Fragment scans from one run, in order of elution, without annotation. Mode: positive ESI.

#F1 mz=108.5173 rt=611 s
{85.0059, 272};
{86.0034, 178};
{86.9917, 183};
{88.0050, 874};
{88.9975, 241};
{89.9543, 173};
{95.0110, 188};
{97.0103, 952};
{98.0158, 696};
{99.9457, 288};
{100.0180, 256};
{106.0134, 999};
{107.0158, 256}

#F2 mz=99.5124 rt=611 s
{88.0048, 337};
{89.0019, 41};
{97.0097, 999};
{98.0073, 121}

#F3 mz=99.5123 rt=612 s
{74.9373, 44};
{78.9985, 82};
{87.0021, 75};
{88.0045, 328};
{89.0033, 54};
{96.0095, 112};
{97.0094, 999};
{98.0073, 128}

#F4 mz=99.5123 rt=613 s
{87.0047, 143};
{88.0045, 260};
{96.0092, 144};
{97.0094, 999};
{98.0070, 117}

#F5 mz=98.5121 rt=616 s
{77.0042, 54};
{79.0148, 48};
{86.0063, 72};
{87.0049, 999};
{88.0034, 83};
{95.0310, 75};
{96.0089, 964};
{97.0112, 162}

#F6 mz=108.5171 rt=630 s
{86.0066, 582};
{87.0045, 999};
{89.9349, 130};
{95.0106, 235};
{95.0363, 460};
{96.0071, 521};
{103.0158, 139}

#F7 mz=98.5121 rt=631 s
{87.0040, 818};
{90.9501, 54};
{95.0116, 55};
{96.0093, 999}

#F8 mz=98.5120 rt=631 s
{86.0056, 86};
{87.0042, 828};
{90.9476, 105};
{96.0090, 999}

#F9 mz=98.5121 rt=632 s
{77.0005, 43};
{86.0085, 57};
{87.0040, 638};
{88.0220, 43};
{96.0095, 999};
{97.0087, 42}

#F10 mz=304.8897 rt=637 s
{179.8804, 73};
{180.8885, 163};
{187.8623, 74};
{195.8794, 152};
{197.8883, 111};
{198.8985, 122};
{208.8853, 103};
{213.8851, 255};
{215.9013, 216};
{226.8920, 450};
{231.8980, 104};
{235.8653, 93};
{251.8852, 84};
{253.8797, 999};
{261.8735, 71};
{263.9030, 597};
{264.9023, 64};
{265.9046, 105};
{276.8936, 271};
{277.8732, 63};
{280.8670, 241};
{281.0282, 65};
{281.8723, 247};
{281.9178, 204};
{282.8811, 67};
{282.9213, 69};
{283.8762, 77};
{303.1413, 191}

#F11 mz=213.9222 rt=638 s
{90.9033, 174};
{102.9754, 280};
{125.9870, 280};
{126.0514, 151};
{137.1194, 204};
{141.9611, 166};
{144.0013, 310};
{154.9405, 197};
{159.9663, 280};
{161.9158, 348};
{162.0061, 386};
{167.0120, 242};
{167.9095, 280};
{168.9199, 121};
{169.9268, 492};
{179.9276, 242};
{181.8651, 129};
{183.9118, 272};
{186.9342, 621};
{190.9999, 242};
{195.9139, 265};
{197.9396, 333};
{203.9385, 999};
{204.9450, 409};
{206.9447, 242};
{208.8846, 235}

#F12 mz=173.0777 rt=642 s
{81.0696, 47};
{84.9636, 53};
{89.9397, 77};
{103.9579, 47};
{112.9601, 67};
{122.0092, 49};
{123.9678, 49};
{125.9605, 122};
{131.9303, 156};
{131.9677, 41};
{137.9598, 126};
{143.9773, 83};
{144.9781, 89};
{148.9761, 428};
{149.9375, 239};
{150.0121, 602};
{150.9753, 69};
{155.9785, 53};
{156.9769, 178};
{157.9771, 65};
{160.9106, 73};
{162.9754, 63};
{163.9682, 65};
{167.9540, 71};
{168.9568, 81};
{173.0782, 999}

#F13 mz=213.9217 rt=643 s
{84.9606, 552};
{97.9686, 223};
{113.0618, 122};
{120.9771, 102};
{125.9826, 99};
{131.9702, 135};
{138.9918, 125};
{141.9539, 92};
{146.0013, 115};
{154.9695, 99};
{158.9612, 112};
{159.9706, 122};
{168.9212, 312};
{169.9319, 404};
{183.9128, 177};
{186.9339, 210};
{187.9297, 102};
{188.9265, 161};
{197.9448, 135};
{201.9271, 306};
{202.1254, 95};
{202.9233, 89};
{203.9344, 191};
{204.9451, 108};
{205.9513, 125};
{207.9310, 89};
{211.9335, 138};
{213.9213, 999}

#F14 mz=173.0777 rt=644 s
{84.9612, 175};
{88.9548, 72};
{89.9419, 123};
{90.9031, 105};
{90.9418, 105};
{92.9006, 60};
{99.0058, 135};
{115.9596, 99};
{117.9441, 123};
{122.0199, 220};
{126.9559, 90};
{126.9711, 114};
{127.0014, 99};
{130.9656, 42};
{131.9304, 78};
{131.9559, 99};
{132.0039, 165};
{138.9645, 126};
{148.9769, 734};
{149.9520, 81};
{149.9783, 87};
{150.0163, 876};
{150.9860, 66};
{155.9740, 54};
{158.9557, 75};
{165.9673, 69};
{167.9495, 150};
{173.0791, 999}

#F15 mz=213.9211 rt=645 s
{84.9609, 181};
{113.9630, 82};
{120.9787, 133};
{149.9436, 190};
{162.0043, 107};
{163.8830, 75};
{163.9748, 87};
{167.9147, 80};
{168.9269, 130};
{169.9337, 238};
{172.9744, 69};
{179.9261, 91};
{180.0169, 71};
{180.9208, 91};
{184.9888, 71};
{185.0233, 85};
{185.9229, 135};
{186.9357, 190};
{189.9778, 75};
{190.9879, 87};
{198.9419, 107};
{201.9230, 119};
{202.8691, 80};
{202.9313, 85};
{203.9350, 220};
{204.9468, 121};
{210.9389, 149};
{213.9228, 999}

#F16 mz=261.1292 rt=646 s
{97.9710, 106};
{144.9163, 54};
{145.8935, 52};
{185.9133, 75};
{186.8657, 102};
{190.8734, 43};
{209.8957, 57};
{213.9820, 84};
{214.9285, 120};
{219.9339, 95};
{232.9447, 79};
{237.9082, 54};
{239.8874, 86};
{246.9001, 63};
{254.9542, 63};
{255.8814, 43};
{259.1000, 66};
{261.1306, 999}

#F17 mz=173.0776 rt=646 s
{84.9391, 44};
{84.9608, 159};
{103.9568, 47};
{107.9489, 103};
{110.9459, 35};
{112.9545, 91};
{122.0158, 45};
{125.9605, 92};
{130.9650, 125};
{131.9989, 44};
{137.9571, 45};
{140.9517, 65};
{146.9774, 47};
{148.9749, 559};
{149.9400, 180};
{149.9628, 146};
{150.0131, 540};
{150.9854, 77};
{151.9363, 40};
{153.9588, 47};
{154.9595, 89};
{155.9704, 106};
{163.9511, 67};
{167.9502, 119};
{167.9730, 79};
{171.0643, 41};
{173.0786, 999}

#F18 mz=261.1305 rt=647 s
{117.9822, 45};
{127.8899, 86};
{156.8807, 86};
{168.9241, 66};
{169.9234, 68};
{170.9444, 55};
{172.9588, 117};
{186.9356, 66};
{196.9211, 97};
{204.9471, 51};
{210.9221, 47};
{214.9370, 214};
{219.8754, 53};
{219.9357, 47};
{231.9151, 78};
{236.8787, 78};
{237.9065, 37};
{237.9474, 175};
{239.9235, 68};
{244.7983, 68};
{245.8940, 58};
{256.8877, 64};
{256.9118, 70};
{259.1086, 123};
{261.1290, 999}

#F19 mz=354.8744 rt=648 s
{116.9768, 201};
{207.8849, 175};
{237.8685, 192};
{239.8441, 196};
{240.8631, 196};
{241.8561, 226};
{250.8561, 162};
{251.8500, 359};
{258.8656, 265};
{269.8568, 282};
{275.8753, 175};
{276.8761, 192};
{291.8657, 303};
{299.8311, 235};
{301.8267, 205};
{303.3367, 201};
{303.8611, 512};
{304.8659, 209};
{306.9371, 179};
{319.3337, 329};
{320.0784, 166};
{325.3531, 175};
{328.8314, 192};
{329.8608, 201};
{330.8528, 184};
{331.8488, 999};
{348.8170, 188};
{353.2260, 188}

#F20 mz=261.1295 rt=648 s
{81.0703, 77};
{84.9645, 45};
{147.9690, 52};
{181.9211, 70};
{190.0997, 77};
{197.8757, 66};
{199.1725, 56};
{213.9077, 77};
{214.9220, 145};
{232.9312, 50};
{236.9552, 113};
{237.1005, 45};
{237.9342, 131};
{242.8754, 86};
{258.8666, 68};
{261.1312, 999}

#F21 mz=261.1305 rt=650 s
{84.9533, 53};
{214.9285, 94};
{218.9561, 139};
{232.9415, 74};
{237.9203, 115};
{242.8638, 135};
{247.9258, 180};
{256.9190, 201};
{258.8663, 143};
{259.1175, 90};
{261.1289, 999}

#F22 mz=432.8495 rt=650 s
{102.9700, 124};
{281.8380, 236};
{282.8292, 163};
{283.8143, 148};
{292.8092, 118};
{298.8731, 133};
{300.8245, 136};
{301.8227, 186};
{311.3370, 121};
{318.8323, 148};
{319.8401, 284};
{321.8448, 133};
{333.8144, 278};
{336.8592, 171};
{345.8192, 142};
{350.8157, 139};
{351.2723, 121};
{351.8360, 254};
{353.8383, 263};
{355.8001, 118};
{362.2826, 118};
{363.3419, 115};
{364.3146, 139};
{366.3518, 124};
{389.8151, 130};
{391.8204, 999};
{393.8212, 168};
{409.8354, 757}

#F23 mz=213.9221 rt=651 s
{84.9625, 362};
{85.0442, 47};
{100.0804, 100};
{120.9744, 136};
{125.9849, 186};
{138.9921, 90};
{143.9978, 340};
{149.9416, 150};
{162.0064, 208};
{168.9238, 229};
{169.9292, 183};
{176.9374, 86};
{178.9981, 132};
{179.9301, 115};
{183.9090, 222};
{185.9324, 104};
{186.9352, 405};
{190.0016, 154};
{201.9223, 165};
{203.9349, 115};
{205.9480, 229};
{206.9483, 136};
{210.9292, 147};
{213.9197, 999}

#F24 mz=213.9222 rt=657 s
{84.9587, 809};
{102.9691, 128};
{131.9256, 174};
{131.9742, 256};
{140.9397, 210};
{143.9967, 999};
{144.9955, 184};
{149.9382, 113};
{162.0084, 676};
{168.9261, 338};
{169.9348, 748};
{170.9176, 184};
{178.9277, 154};
{180.9280, 179};
{183.9183, 210};
{185.1307, 210};
{185.9304, 369};
{186.9384, 133};
{187.9384, 133};
{190.1126, 236};
{193.9270, 220};
{195.9110, 154};
{201.9344, 190};
{203.9436, 400};
{204.8770, 128};
{204.9464, 138};
{206.9247, 230};
{213.9241, 815}

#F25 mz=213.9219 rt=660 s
{84.9594, 256};
{86.9646, 158};
{89.9395, 138};
{95.0838, 184};
{102.9677, 131};
{113.9617, 85};
{125.9827, 401};
{131.9731, 204};
{134.9720, 164};
{143.9984, 999};
{149.9363, 191};
{151.9193, 210};
{162.0112, 243};
{167.0140, 118};
{167.9490, 164};
{168.9182, 184};
{169.9303, 92};
{179.9324, 164};
{183.9139, 467};
{185.9231, 335};
{186.9390, 414};
{196.9274, 237};
{197.9406, 131};
{201.9091, 171};
{202.0168, 171};
{203.9399, 651};
{204.9323, 184}

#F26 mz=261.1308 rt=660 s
{123.1213, 92};
{127.9757, 89};
{136.9318, 86};
{149.1324, 68};
{174.8778, 96};
{186.9313, 111};
{189.8880, 68};
{194.1588, 99};
{204.9497, 166};
{208.8768, 74};
{213.0062, 99};
{214.9284, 55};
{223.8881, 130};
{231.9014, 80};
{237.0017, 43};
{237.9171, 114};
{247.8874, 123};
{256.8716, 117};
{259.1085, 86};
{261.1300, 999}

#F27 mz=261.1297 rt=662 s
{85.9499, 78};
{150.9765, 74};
{175.9025, 65};
{178.9179, 49};
{185.9906, 94};
{196.9301, 110};
{204.1084, 54};
{215.9114, 89};
{217.9169, 69};
{219.8951, 65};
{236.9054, 89};
{237.9042, 107};
{237.9422, 101};
{237.9813, 56};
{239.8856, 78};
{239.9177, 67};
{241.9221, 63};
{251.0413, 92};
{254.8883, 76};
{254.9534, 110};
{259.1129, 139};
{261.1301, 999}

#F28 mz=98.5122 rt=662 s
{87.0043, 999};
{88.0053, 54};
{95.0139, 43};
{96.0085, 741}

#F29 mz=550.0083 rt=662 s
{75.9354, 121};
{95.0087, 115};
{113.9648, 121};
{115.9572, 338};
{133.9705, 534};
{151.9810, 272};
{162.9545, 130};
{183.9562, 133};
{227.1967, 115};
{229.8579, 136};
{247.9276, 193};
{248.9169, 166};
{268.9210, 124};
{399.6870, 124};
{400.7238, 139};
{454.9382, 151};
{474.2463, 124};
{480.2455, 151};
{493.2527, 136};
{495.5269, 148};
{496.4926, 124};
{498.0678, 142};
{503.7177, 148};
{515.5056, 130};
{519.2194, 145};
{526.9894, 999};
{528.0031, 157};
{528.5070, 121}

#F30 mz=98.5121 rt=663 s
{87.0043, 799};
{90.9464, 85};
{95.0118, 84};
{96.0091, 999}

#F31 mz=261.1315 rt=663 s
{81.0309, 80};
{153.9593, 99};
{170.9434, 173};
{171.9500, 160};
{173.1120, 83};
{204.9508, 61};
{205.9760, 50};
{213.9907, 66};
{214.9370, 127};
{217.1069, 96};
{218.9811, 61};
{229.9005, 88};
{231.8673, 36};
{231.9216, 127};
{237.9412, 30};
{239.8386, 91};
{254.8409, 88};
{254.9494, 69};
{259.1112, 83};
{261.1303, 999}

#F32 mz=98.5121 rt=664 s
{86.0071, 140};
{87.0041, 861};
{90.9475, 79};
{96.0094, 999}

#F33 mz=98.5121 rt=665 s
{87.0040, 795};
{90.9444, 42};
{95.0115, 119};
{96.0102, 999}

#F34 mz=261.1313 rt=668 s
{120.9606, 82};
{150.0985, 101};
{154.9400, 89};
{204.1237, 66};
{236.9270, 114};
{237.9425, 161};
{238.9477, 51};
{261.1306, 999}

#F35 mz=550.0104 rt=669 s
{90.9992, 79};
{95.0104, 154};
{115.9594, 669};
{131.9738, 129};
{133.9114, 98};
{133.9692, 999};
{151.9782, 297};
{184.9520, 131};
{185.9435, 91};
{227.9268, 93};
{245.9379, 83};
{246.9173, 125};
{247.9329, 164};
{321.9334, 95};
{325.0047, 79};
{411.9497, 89};
{424.4745, 89};
{426.8383, 106};
{463.6898, 93};
{470.9946, 251};
{477.4325, 96};
{507.9917, 79};
{526.9928, 748};
{527.4993, 118};
{527.9936, 168};
{528.5021, 83};
{536.9973, 85};
{545.9449, 95}

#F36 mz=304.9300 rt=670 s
{120.9775, 104};
{134.9598, 114};
{161.8905, 104};
{178.8725, 114};
{186.0111, 174};
{187.8593, 117};
{199.8018, 184};
{205.8679, 114};
{208.0573, 100};
{208.8812, 114};
{213.8445, 107};
{215.8963, 184};
{226.8965, 220};
{233.9754, 120};
{235.8659, 120};
{237.8780, 164};
{253.8839, 237};
{255.9193, 117};
{261.9187, 190};
{263.9057, 999};
{264.9226, 197};
{274.8951, 100};
{276.9192, 164};
{278.8837, 114};
{281.8747, 180};
{281.9115, 220};
{298.8813, 144};
{303.1448, 311}

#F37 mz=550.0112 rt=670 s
{77.9156, 107};
{115.9594, 687};
{117.9611, 88};
{131.9772, 156};
{133.9691, 999};
{151.9761, 94};
{182.9989, 83};
{212.9110, 104};
{229.9218, 91};
{236.9612, 109};
{243.9422, 97};
{247.9354, 198};
{248.9200, 88};
{321.9321, 101};
{341.9305, 89};
{431.5015, 91};
{451.8668, 89};
{451.9505, 86};
{455.3647, 94};
{469.9994, 84};
{471.4986, 132};
{471.9926, 84};
{526.9957, 585};
{527.4837, 99};
{527.9919, 223};
{536.9937, 114};
{538.0066, 96};
{545.9498, 164}

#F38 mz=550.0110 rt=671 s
{95.0083, 144};
{113.9633, 137};
{115.9602, 524};
{131.9762, 75};
{133.9694, 999};
{151.9802, 355};
{185.9461, 222};
{202.9627, 264};
{227.9272, 101};
{229.9153, 75};
{243.9452, 101};
{245.9393, 193};
{247.9339, 377};
{248.9060, 80};
{317.9408, 90};
{339.9384, 74};
{368.7817, 80};
{431.9512, 90};
{440.4676, 83};
{470.9896, 102};
{481.9888, 105};
{515.4858, 75};
{523.9182, 85};
{526.9973, 414};
{527.9921, 97};
{528.4993, 101};
{528.9894, 94};
{543.9554, 82}

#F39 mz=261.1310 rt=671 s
{109.0633, 56};
{130.9022, 63};
{159.9976, 59};
{168.9284, 49};
{183.1795, 79};
{186.9441, 87};
{193.9139, 47};
{200.8647, 39};
{202.0473, 39};
{206.9214, 63};
{209.9294, 58};
{214.9242, 68};
{218.1218, 42};
{218.7746, 84};
{235.8654, 84};
{236.9495, 72};
{237.9443, 35};
{250.9039, 28};
{253.9166, 51};
{259.1143, 177};
{261.1301, 999}

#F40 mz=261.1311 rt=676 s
{106.0511, 63};
{156.9784, 83};
{194.0083, 88};
{218.9362, 83};
{219.1151, 91};
{221.9698, 83};
{227.8861, 140};
{229.9079, 111};
{231.8887, 68};
{236.8876, 71};
{237.9480, 65};
{254.9625, 111};
{261.1303, 999}

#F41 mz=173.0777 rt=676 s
{84.9590, 51};
{87.0494, 59};
{89.9367, 46};
{90.9026, 54};
{104.0068, 45};
{108.9133, 41};
{110.9098, 51};
{122.0196, 119};
{125.9674, 58};
{130.9669, 63};
{131.9288, 134};
{131.9515, 45};
{132.0008, 46};
{134.0175, 23};
{135.9661, 53};
{140.9512, 58};
{142.9715, 81};
{148.9761, 45};
{149.9373, 247};
{150.0128, 237};
{150.9715, 58};
{167.9480, 96};
{173.0798, 999}

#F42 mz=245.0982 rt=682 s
{110.0713, 84};
{124.0877, 191};
{125.9678, 66};
{177.9809, 95};
{224.9128, 129};
{227.1906, 103};
{230.9971, 165};
{245.0995, 999}

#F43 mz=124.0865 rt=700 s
{123.0895, 255};
{124.0868, 999}

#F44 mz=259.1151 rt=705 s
{81.0709, 91};
{175.0844, 93};
{231.8708, 50};
{234.9377, 159};
{240.2713, 83};
{241.2788, 93};
{252.9526, 156};
{259.1143, 999}

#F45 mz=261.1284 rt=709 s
{87.0434, 101};
{175.0596, 101};
{186.0585, 34};
{202.0625, 76};
{237.8755, 109};
{259.1132, 143};
{261.1273, 999}

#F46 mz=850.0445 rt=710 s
{183.9527, 56};
{243.9402, 76};
{245.9375, 55};
{246.9144, 97};
{319.9295, 50};
{333.2060, 42};
{357.9478, 62};
{543.9505, 55};
{563.9779, 43};
{564.9775, 44};
{675.9831, 104};
{676.9873, 40};
{808.0005, 999};
{809.0032, 132};
{850.0534, 89}

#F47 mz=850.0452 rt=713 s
{245.9338, 109};
{299.9279, 44};
{675.9779, 63};
{808.0005, 999};
{809.0061, 195};
{850.0405, 134}

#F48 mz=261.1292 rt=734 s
{121.0617, 76};
{138.0966, 92};
{259.1154, 165};
{261.1301, 999}

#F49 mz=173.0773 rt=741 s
{113.0837, 120};
{148.9763, 96};
{167.9511, 50};
{173.0790, 999}

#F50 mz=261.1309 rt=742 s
{135.0940, 78};
{161.1317, 94};
{244.0976, 72};
{254.9484, 91};
{261.1285, 999}

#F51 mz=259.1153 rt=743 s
{158.9007, 30};
{159.0809, 85};
{231.8948, 24};
{234.9430, 43};
{240.2768, 43};
{253.9449, 74};
{257.0884, 70};
{259.1129, 999}

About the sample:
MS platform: maXis
Study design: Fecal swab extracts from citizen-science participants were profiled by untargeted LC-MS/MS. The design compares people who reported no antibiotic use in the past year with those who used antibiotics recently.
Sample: run type: blank; method: RP C18 LC-MS/MS positive, maXis qTOF
Project: AMG 500 antibiotics 09222016
Tags: Fecal, American Gut, antibiotic
